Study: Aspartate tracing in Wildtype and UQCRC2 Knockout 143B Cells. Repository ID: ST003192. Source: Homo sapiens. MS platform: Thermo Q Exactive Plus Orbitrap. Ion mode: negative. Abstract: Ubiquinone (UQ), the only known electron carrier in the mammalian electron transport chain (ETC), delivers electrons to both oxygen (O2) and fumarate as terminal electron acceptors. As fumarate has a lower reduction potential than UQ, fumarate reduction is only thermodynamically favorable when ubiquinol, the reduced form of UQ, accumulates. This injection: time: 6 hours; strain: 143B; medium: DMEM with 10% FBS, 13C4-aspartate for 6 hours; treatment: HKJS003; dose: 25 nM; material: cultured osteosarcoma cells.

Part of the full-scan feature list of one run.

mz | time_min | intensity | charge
326.996 | 9.13 | 4.1e4 | -
231.955 | 9.13 | 3.6e4 | -
99.924 | 9.13 | 3.3e4 | -
179.055 | 9.13 | 2.6e4 | -
329.014 | 9.13 | 2.5e4 | -
478.090 | 9.13 | 2.5e4 | -
291.050 | 9.13 | 4.9e4 | 1
205.959 | 9.15 | 1.4e5 | -
83.024 | 9.15 | 6.9e4 | -
304.060 | 9.15 | 5.0e4 | -
393.094 | 9.15 | 4.5e4 | -
137.023 | 9.15 | 3.6e4 | -
143.974 | 9.15 | 3.4e4 | -
211.968 | 9.15 | 2.7e4 | -
153.054 | 9.15 | 2.5e4 | -
235.968 | 9.15 | 2.3e4 | -
618.251 | 9.16 | 3.1e4 | -
503.999 | 9.16 | 2.5e4 | -
154.011 | 9.18 | 1.1e5 | -
158.024 | 9.18 | 6.5e4 | -
143.034 | 9.18 | 4.6e4 | -
632.267 | 9.18 | 3.9e4 | 1
223.926 | 9.18 | 3.6e4 | -
474.146 | 9.18 | 3.3e4 | 1
313.044 | 9.20 | 1.9e5 | -
125.899 | 9.20 | 7.9e4 | -
250.020 | 9.20 | 2.7e4 | -
179.070 | 9.20 | 2.4e4 | -
443.046 | 9.20 | 3.1e4 | -
398.985 | 9.20 | 3.0e4 | -
107.035 | 9.22 | 1.8e5 | -
259.022 | 9.22 | 1.2e5 | -
192.017 | 9.22 | 1.1e5 | -
614.142 | 9.22 | 1.1e5 | 1
132.055 | 9.22 | 8.9e4 | -
120.055 | 9.22 | 5.4e4 | -
118.040 | 9.22 | 4.6e4 | -
604.130 | 9.22 | 3.7e4 | 1
130.040 | 9.22 | 3.7e4 | -
105.044 | 9.22 | 3.4e4 | -
365.047 | 9.22 | 3.4e4 | -
631.067 | 9.23 | 2.7e4 | 1
517.112 | 9.25 | 6.4e4 | -
144.065 | 9.25 | 4.2e4 | -
108.044 | 9.25 | 3.6e4 | -
111.080 | 9.25 | 2.9e4 | -
684.051 | 9.25 | 8.9e4 | 1
289.994 | 9.25 | 3.0e4 | -
302.533 | 9.27 | 2.6e5 | 2
421.064 | 9.27 | 1.1e5 | 1
273.038 | 9.27 | 8.7e4 | 1
157.129 | 9.27 | 6.0e4 | -
839.091 | 9.27 | 5.3e4 | -
108.020 | 9.27 | 4.1e4 | -
211.169 | 9.27 | 3.6e4 | -
755.074 | 9.27 | 3.0e4 | -
460.086 | 9.27 | 2.6e4 | -
164.107 | 9.27 | 2.6e4 | -
156.138 | 9.27 | 2.5e4 | -
251.201 | 9.27 | 2.5e4 | -
99.080 | 9.27 | 2.5e4 | -
323.028 | 9.28 | 1.2e5 | -
322.044 | 9.30 | 7.2e4 | -
494.047 | 9.30 | 3.9e4 | -
817.110 | 9.30 | 2.9e4 | -
128.070 | 9.30 | 2.8e4 | -
302.028 | 9.30 | 2.5e4 | -
232.010 | 9.30 | 9.4e4 | -
288.005 | 9.30 | 4.9e4 | -
231.997 | 9.30 | 4.5e4 | -
483.041 | 9.30 | 3.1e4 | -
563.067 | 9.30 | 3.1e4 | -
628.056 | 9.32 | 2.1e5 | 1
157.115 | 9.32 | 6.7e4 | -
125.899 | 9.32 | 6.4e4 | -
495.181 | 9.32 | 5.0e4 | -
167.106 | 9.32 | 4.4e4 | -
153.054 | 9.32 | 2.7e4 | -
652.151 | 9.32 | 2.5e4 | -
243.098 | 9.34 | 5.6e4 | -
119.024 | 9.34 | 4.9e4 | -
616.148 | 9.34 | 4.5e4 | -
304.038 | 9.34 | 4.1e4 | -
202.071 | 9.34 | 3.7e4 | -
399.957 | 9.34 | 3.5e4 | -
144.073 | 9.34 | 2.8e4 | -
186.084 | 9.34 | 2.5e4 | -
493.026 | 9.35 | 4.8e4 | 1
402.008 | 9.35 | 2.6e4 | -
509.197 | 9.35 | 2.5e4 | -
617.058 | 9.35 | 2.5e4 | -
416.966 | 9.35 | 2.4e4 | -
73.028 | 9.37 | 2.2e5 | -
149.046 | 9.37 | 6.8e4 | -
380.026 | 9.37 | 6.7e4 | -
118.021 | 9.37 | 5.5e4 | -
644.029 | 9.37 | 4.2e4 | -
112.050 | 9.37 | 3.7e4 | -
133.065 | 9.37 | 3.6e4 | -
126.055 | 9.37 | 3.6e4 | -
481.166 | 9.37 | 3.2e4 | 1
82.953 | 9.37 | 2.9e4 | -
126.091 | 9.37 | 2.5e4 | -
380.944 | 9.37 | 1.4e5 | 1
248.956 | 9.37 | 5.5e4 | -
88.039 | 9.39 | 2.5e5 | -
268.916 | 9.39 | 2.3e5 | -
228.957 | 9.39 | 2.0e5 | -
167.056 | 9.39 | 1.2e5 | -
99.007 | 9.39 | 7.7e4 | -
157.129 | 9.39 | 6.0e4 | -
91.029 | 9.39 | 4.6e4 | -
317.027 | 9.39 | 4.5e4 | -
83.024 | 9.39 | 4.3e4 | -
137.034 | 9.39 | 3.7e4 | -
328.980 | 9.40 | 4.3e4 | -
440.911 | 9.40 | 2.6e4 | -
269.916 | 9.40 | 2.6e4 | -
258.038 | 9.42 | 1.9e5 | -
74.023 | 9.42 | 1.6e5 | -
80.964 | 9.42 | 8.9e4 | -
125.898 | 9.42 | 5.5e4 | -
150.039 | 9.42 | 5.5e4 | -
109.028 | 9.42 | 3.3e4 | -
346.893 | 9.42 | 3.2e4 | -
136.862 | 9.42 | 2.9e4 | -
498.057 | 9.42 | 4.0e4 | -
356.999 | 9.42 | 2.7e4 | -
324.945 | 9.44 | 2.1e5 | 1
90.932 | 9.44 | 6.1e4 | -
251.003 | 9.44 | 5.1e4 | -
360.970 | 9.44 | 4.9e4 | -
511.106 | 9.44 | 4.3e4 | -
215.128 | 9.44 | 4.0e4 | -
94.992 | 9.44 | 3.3e4 | -
175.024 | 9.44 | 3.2e4 | -
119.034 | 9.44 | 3.0e4 | -
149.059 | 9.44 | 2.6e4 | -
203.066 | 9.47 | 8.8e4 | -
103.039 | 9.47 | 8.6e4 | -
445.122 | 9.47 | 6.5e4 | 1
178.959 | 9.47 | 4.8e4 | -
380.078 | 9.47 | 3.8e4 | -
108.020 | 9.47 | 3.7e4 | -
114.934 | 9.47 | 3.6e4 | -
402.922 | 9.47 | 3.5e4 | 1
190.972 | 9.47 | 3.3e4 | -
149.055 | 9.47 | 2.7e4 | -
150.055 | 9.47 | 2.6e4 | -
145.060 | 9.49 | 2.5e5 | -
253.050 | 9.49 | 1.9e5 | -
274.104 | 9.49 | 1.3e5 | -
363.098 | 9.49 | 6.2e4 | -
168.049 | 9.49 | 3.4e4 | -
257.114 | 9.51 | 7.2e4 | 1
195.905 | 9.51 | 6.9e4 | -
297.106 | 9.51 | 5.2e4 | -
116.034 | 9.51 | 4.8e4 | -
240.870 | 9.51 | 3.8e4 | -
167.042 | 9.51 | 3.6e4 | -
99.080 | 9.51 | 3.1e4 | -
179.070 | 9.51 | 2.6e4 | -
99.018 | 9.51 | 2.6e4 | -
200.941 | 9.51 | 2.6e4 | -
92.927 | 9.51 | 2.4e4 | -
237.871 | 9.51 | 2.4e4 | -
229.082 | 9.52 | 1.4e5 | 1
134.893 | 9.54 | 2.0e5 | -
260.088 | 9.54 | 1.1e5 | 1
208.934 | 9.54 | 6.3e4 | -
117.927 | 9.54 | 4.3e4 | -
232.924 | 9.54 | 4.0e4 | -
406.902 | 9.54 | 3.3e4 | -
140.964 | 9.54 | 3.1e4 | -
134.959 | 9.54 | 2.8e4 | -
238.869 | 9.54 | 2.7e4 | 1
344.032 | 9.54 | 2.9e4 | -
172.957 | 9.56 | 1.9e5 | -
328.058 | 9.56 | 1.6e5 | -
233.077 | 9.56 | 1.6e5 | -
74.023 | 9.56 | 1.5e5 | -
154.946 | 9.56 | 1.1e5 | -
239.016 | 9.56 | 7.3e4 | -
125.899 | 9.56 | 6.7e4 | -
96.976 | 9.56 | 6.6e4 | -
185.056 | 9.56 | 6.1e4 | -
168.026 | 9.56 | 5.6e4 | -
136.890 | 9.56 | 5.4e4 | -
99.924 | 9.56 | 3.5e4 | -
171.040 | 9.56 | 3.3e4 | -
328.046 | 9.56 | 3.1e4 | 1
114.934 | 9.56 | 3.1e4 | -
136.862 | 9.56 | 3.1e4 | -
350.040 | 9.56 | 2.4e4 | -
74.992 | 9.59 | 1.0e5 | -
108.020 | 9.59 | 3.7e4 | -
111.007 | 9.61 | 1.7e5 | -
189.003 | 9.61 | 9.6e4 | -
219.061 | 9.61 | 6.7e4 | -
252.924 | 9.61 | 6.3e4 | -
148.023 | 9.61 | 5.6e4 | -
270.968 | 9.61 | 5.6e4 | -
118.950 | 9.61 | 5.5e4 | -
306.989 | 9.61 | 4.7e4 | -
127.039 | 9.61 | 4.3e4 | -
272.883 | 9.61 | 4.1e4 | -
176.941 | 9.61 | 3.9e4 | -
77.968 | 9.61 | 3.7e4 | -
154.997 | 9.61 | 3.6e4 | -
203.019 | 9.61 | 3.4e4 | -
135.970 | 9.61 | 2.8e4 | -
384.966 | 9.61 | 2.4e4 | -
426.035 | 9.62 | 6.3e4 | 1
399.009 | 9.62 | 5.4e4 | -
536.095 | 9.62 | 4.6e4 | -
280.035 | 9.62 | 4.5e4 | -
446.009 | 9.62 | 2.9e4 | -
348.970 | 9.62 | 2.4e4 | -
234.913 | 9.64 | 1.1e5 | -
216.915 | 9.64 | 5.2e4 | -
284.947 | 9.64 | 5.1e4 | -
328.937 | 9.64 | 4.4e4 | -
276.895 | 9.64 | 4.4e4 | -
386.955 | 9.64 | 4.2e4 | -
347.039 | 9.64 | 3.8e4 | -
326.934 | 9.64 | 3.5e4 | -
312.891 | 9.64 | 3.3e4 | -
238.898 | 9.64 | 2.9e4 | -
130.058 | 9.64 | 2.6e4 | -
163.075 | 9.64 | 2.4e4 | -
314.880 | 9.64 | 1.2e5 | -
356.861 | 9.64 | 6.1e4 | -
296.869 | 9.64 | 6.0e4 | -
274.872 | 9.64 | 5.8e4 | -
459.031 | 9.64 | 3.3e4 | -
326.988 | 9.66 | 1.7e5 | -
308.057 | 9.66 | 1.7e5 | -
404.053 | 9.66 | 9.4e4 | 1
125.898 | 9.66 | 6.8e4 | -
454.838 | 9.66 | 4.9e4 | -
214.070 | 9.66 | 4.6e4 | -
255.912 | 9.66 | 3.8e4 | -
237.901 | 9.66 | 3.2e4 | -
112.998 | 9.66 | 2.7e4 | -
191.107 | 9.66 | 2.5e4 | -
394.846 | 9.66 | 6.4e4 | -
552.802 | 9.66 | 6.2e4 | 1
434.864 | 9.66 | 4.5e4 | -
260.024 | 9.66 | 3.6e4 | -
378.012 | 9.66 | 2.4e4 | -
198.917 | 9.68 | 1.5e5 | -
107.035 | 9.68 | 1.4e5 | -
133.990 | 9.68 | 8.1e4 | -
139.006 | 9.68 | 7.7e4 | -
132.055 | 9.68 | 6.1e4 | -
314.892 | 9.68 | 5.3e4 | -
83.024 | 9.68 | 4.8e4 | -
141.054 | 9.68 | 4.0e4 | -
211.169 | 9.68 | 2.7e4 | -
502.030 | 9.68 | 2.4e4 | -
573.965 | 9.69 | 2.6e4 | -
94.036 | 9.71 | 2.4e5 | -
213.112 | 9.71 | 5.4e4 | -
179.883 | 9.71 | 4.7e4 | -
475.989 | 9.71 | 4.4e4 | -
424.164 | 9.71 | 4.4e4 | -
194.899 | 9.71 | 4.3e4 | -
296.894 | 9.71 | 3.8e4 | -
322.044 | 9.71 | 3.6e4 | -
181.086 | 9.71 | 3.4e4 | -
350.934 | 9.71 | 2.7e4 | -
179.070 | 9.71 | 2.5e4 | -
550.778 | 9.71 | 2.4e4 | -
480.981 | 9.73 | 1.3e5 | 1
534.804 | 9.73 | 1.1e5 | -
80.964 | 9.73 | 1.1e5 | -
474.812 | 9.73 | 7.0e4 | -
158.081 | 9.73 | 4.7e4 | -
428.856 | 9.73 | 4.6e4 | -
142.086 | 9.73 | 4.5e4 | -
108.020 | 9.73 | 4.4e4 | -
136.995 | 9.73 | 4.4e4 | -
447.817 | 9.73 | 4.3e4 | -
287.994 | 9.73 | 3.0e4 | -
448.911 | 9.73 | 2.9e4 | -
597.911 | 9.73 | 2.6e4 | -
144.073 | 9.73 | 2.6e4 | -
412.882 | 9.74 | 1.9e5 | -
504.011 | 9.74 | 3.5e4 | -
576.760 | 9.74 | 3.2e4 | -
410.148 | 9.74 | 2.5e4 | -
436.827 | 9.76 | 2.0e5 | -
554.778 | 9.76 | 1.0e5 | -
194.935 | 9.76 | 7.8e4 | -
176.926 | 9.76 | 5.7e4 | -
137.939 | 9.76 | 5.5e4 | -
446.819 | 9.76 | 5.1e4 | -
612.801 | 9.76 | 3.0e4 | -
526.832 | 9.76 | 2.9e4 | -
99.018 | 9.76 | 2.8e4 | -
363.124 | 9.76 | 2.8e4 | -
198.892 | 9.76 | 2.6e4 | -
93.000 | 9.76 | 2.3e4 | -
652.755 | 9.76 | 1.3e5 | 1
456.801 | 9.76 | 3.3e4 | -
135.944 | 9.78 | 1.5e5 | -
157.128 | 9.78 | 6.3e4 | -
103.002 | 9.78 | 3.6e4 | -
608.837 | 9.78 | 2.8e4 | -
386.835 | 9.78 | 2.6e4 | -
684.830 | 9.79 | 3.8e4 | -
380.944 | 9.79 | 2.6e4 | -
196.950 | 9.81 | 1.8e5 | -
80.962 | 9.81 | 1.5e5 | -
634.744 | 9.81 | 9.1e4 | 1
298.858 | 9.81 | 7.5e4 | -
125.899 | 9.81 | 7.1e4 | -
132.945 | 9.81 | 6.1e4 | -
732.721 | 9.81 | 5.9e4 | -
426.818 | 9.81 | 5.0e4 | -
156.065 | 9.81 | 4.3e4 | -
294.927 | 9.81 | 4.0e4 | -
278.975 | 9.81 | 3.3e4 | -
116.933 | 9.81 | 2.8e4 | -
388.821 | 9.81 | 2.4e4 | -
478.921 | 9.81 | 3.7e4 | -
376.951 | 9.81 | 3.6e4 | -
398.885 | 9.81 | 2.9e4 | -
107.035 | 9.83 | 2.6e5 | -
488.877 | 9.83 | 1.9e5 | -
74.023 | 9.83 | 1.4e5 | -
83.024 | 9.83 | 9.0e4 | -
150.979 | 9.83 | 8.2e4 | -
374.956 | 9.83 | 7.8e4 | -
232.989 | 9.83 | 6.5e4 | -
163.061 | 9.83 | 6.4e4 | -
632.769 | 9.83 | 5.9e4 | -
157.115 | 9.83 | 5.7e4 | -
84.008 | 9.83 | 3.9e4 | -
123.080 | 9.83 | 3.5e4 | -
452.801 | 9.83 | 3.4e4 | -
150.091 | 9.83 | 2.6e4 | -
552.958 | 9.83 | 2.6e4 | -
586.854 | 9.83 | 9.6e4 | -
319.036 | 9.83 | 7.0e4 | -
266.967 | 9.85 | 2.6e5 | -
96.971 | 9.85 | 2.0e5 | -
136.023 | 9.85 | 1.8e5 | -
276.979 | 9.85 | 8.3e4 | -
330.879 | 9.85 | 6.7e4 | -
133.006 | 9.85 | 6.2e4 | -
96.977 | 9.85 | 3.6e4 | -
184.097 | 9.85 | 3.6e4 | -
109.028 | 9.85 | 3.5e4 | -
81.044 | 9.85 | 3.1e4 | -
126.091 | 9.85 | 2.7e4 | -
260.125 | 9.85 | 2.4e4 | -
71.012 | 9.88 | 2.4e5 | -
472.933 | 9.88 | 6.5e4 | -
388.890 | 9.88 | 4.2e4 | -
134.027 | 9.88 | 3.5e4 | -
364.944 | 9.88 | 3.2e4 | -
93.000 | 9.88 | 3.0e4 | -
163.024 | 9.88 | 2.8e4 | -
234.985 | 9.88 | 2.6e4 | -
570.910 | 9.88 | 4.0e4 | -
338.988 | 9.90 | 8.2e4 | -
125.898 | 9.90 | 7.4e4 | -
197.154 | 9.90 | 4.1e4 | -
127.013 | 9.90 | 3.2e4 | -
632.781 | 9.91 | 2.3e4 | -
88.039 | 9.93 | 2.4e5 | -
96.960 | 9.93 | 9.0e4 | -
214.070 | 9.93 | 5.3e4 | -
510.859 | 9.93 | 4.8e4 | -
261.028 | 9.93 | 4.8e4 | -
510.844 | 9.93 | 4.4e4 | 1
144.065 | 9.93 | 4.1e4 | -
474.928 | 9.93 | 4.0e4 | -
136.995 | 9.93 | 3.7e4 | -
233.190 | 9.93 | 3.4e4 | -
197.081 | 9.93 | 3.0e4 | -
150.055 | 9.93 | 3.0e4 | -
532.826 | 9.93 | 2.8e4 | -
74.023 | 9.95 | 1.5e5 | -
96.971 | 9.95 | 1.1e5 | -
356.999 | 9.95 | 8.4e4 | -
118.012 | 9.95 | 5.5e4 | -
139.030 | 9.95 | 5.1e4 | -
142.086 | 9.95 | 3.9e4 | -
299.258 | 9.95 | 2.6e4 | -
78.935 | 9.95 | 2.5e4 | -
237.133 | 9.95 | 2.4e4 | -
117.009 | 9.97 | 7.7e4 | -
164.985 | 9.97 | 6.3e4 | -
92.033 | 9.97 | 5.1e4 | -
105.033 | 9.97 | 4.9e4 | -
140.070 | 9.97 | 3.9e4 | -
237.980 | 9.97 | 2.9e4 | -
96.937 | 9.97 | 2.9e4 | -
